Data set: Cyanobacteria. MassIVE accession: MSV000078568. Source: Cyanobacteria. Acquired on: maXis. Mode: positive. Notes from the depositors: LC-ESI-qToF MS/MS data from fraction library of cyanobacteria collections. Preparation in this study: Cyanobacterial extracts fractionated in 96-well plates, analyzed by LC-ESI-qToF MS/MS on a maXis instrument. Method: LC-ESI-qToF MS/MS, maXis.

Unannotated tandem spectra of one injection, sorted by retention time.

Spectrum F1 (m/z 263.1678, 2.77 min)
180.9439, 0.35
181.0867, 0.60
182.0945, 1.00
185.1172, 0.81
194.0986, 0.37
195.1025, 0.64
197.9762, 0.46
203.1084, 0.39
211.1077, 0.35
214.0239, 0.40
224.7772, 0.41
236.1488, 0.37
248.1404, 0.81
261.1323, 0.45

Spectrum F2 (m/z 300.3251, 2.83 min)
136.0377, 0.58
140.1436, 0.92
162.9710, 0.69
167.0435, 0.65
171.1207, 0.54
173.1614, 0.58
210.1547, 0.63
215.9910, 0.54
219.1350, 0.58
224.9595, 0.63
229.9179, 0.57
233.9156, 0.54
234.0587, 0.60
263.7362, 1.00

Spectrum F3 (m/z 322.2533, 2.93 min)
100.1103, 1.00
101.0076, 0.29
112.0193, 0.29
131.0584, 0.27
132.0788, 0.30
149.0588, 0.42
192.0674, 0.26
192.1254, 0.28
211.0644, 0.29
261.1021, 0.26
283.0900, 0.27
285.1364, 0.27
293.0648, 0.28
320.1908, 0.29

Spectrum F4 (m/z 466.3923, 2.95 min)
158.0786, 0.07
209.1287, 0.08
211.1459, 0.08
255.1768, 0.09
319.2386, 0.08
337.2522, 0.21
412.2819, 1.00
413.2813, 0.27
414.3000, 0.08
430.2945, 0.65
431.3006, 0.20
432.2914, 0.09
448.2988, 0.26
449.3056, 0.12

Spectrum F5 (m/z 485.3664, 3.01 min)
176.1414, 0.27
199.1093, 0.21
227.1859, 0.23
257.1105, 0.25
359.4290, 0.24
402.1523, 0.24
412.2821, 0.57
413.2687, 1.00
430.2993, 0.53
448.3145, 0.24
466.3247, 0.48
469.0026, 0.22
470.2815, 0.60
471.3014, 0.25

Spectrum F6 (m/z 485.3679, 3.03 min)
131.0745, 0.47
143.0908, 0.44
227.1470, 0.48
236.8868, 0.54
307.0787, 0.42
345.0602, 0.40
378.3685, 0.49
395.2576, 0.48
413.2681, 0.92
414.9648, 0.46
447.6702, 0.43
470.2898, 0.70
476.2891, 0.43
483.2442, 1.00

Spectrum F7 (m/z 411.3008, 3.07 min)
101.0555, 0.49
111.0401, 0.45
123.0444, 0.44
227.1085, 0.51
262.1504, 0.69
311.9392, 0.45
314.1329, 0.48
318.1742, 0.45
352.1044, 0.56
365.1970, 0.69
366.1968, 0.66
392.1848, 0.44
409.1758, 0.45
409.2151, 1.00

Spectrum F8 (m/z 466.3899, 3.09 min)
147.0801, 0.10
248.1435, 0.10
294.9393, 0.09
323.0492, 0.10
337.2520, 0.23
387.1221, 0.09
397.1719, 0.09
412.2802, 1.00
413.2853, 0.27
414.2888, 0.12
430.2910, 0.31
448.3049, 0.22
449.3154, 0.09
464.0773, 0.09

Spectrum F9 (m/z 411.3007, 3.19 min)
179.0648, 0.18
249.1442, 0.33
250.1468, 0.20
277.1378, 0.19
278.1471, 0.77
279.1522, 0.20
318.1724, 0.18
363.1755, 0.76
364.1764, 0.22
365.1908, 0.97
366.1917, 0.34
376.2070, 0.18
393.2178, 0.24
409.2185, 1.00

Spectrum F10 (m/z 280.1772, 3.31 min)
100.9996, 0.12
121.0546, 0.09
155.0887, 0.09
191.1481, 0.09
203.1023, 1.00
204.1057, 0.12
210.0910, 0.11
211.0961, 0.16
221.1128, 0.11
224.1052, 0.12
237.1154, 0.17
239.8804, 0.09
252.1336, 0.14
278.1426, 0.10

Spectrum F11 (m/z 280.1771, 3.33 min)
182.1009, 0.19
203.1013, 1.00
204.1044, 0.29
207.1039, 0.14
209.0791, 0.30
210.0898, 0.38
211.0959, 0.44
223.0996, 0.17
224.1333, 0.17
234.1231, 0.24
235.1308, 0.14
237.1134, 0.38
252.1376, 0.75
253.1372, 0.26

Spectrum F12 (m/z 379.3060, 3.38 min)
123.1503, 0.37
139.0419, 0.36
140.0693, 0.36
159.1247, 0.39
161.1319, 0.38
203.0976, 0.50
211.2038, 0.36
295.0108, 0.38
313.1810, 0.38
318.9483, 0.38
319.1936, 0.37
341.4103, 0.37
377.1871, 0.54
377.2275, 1.00
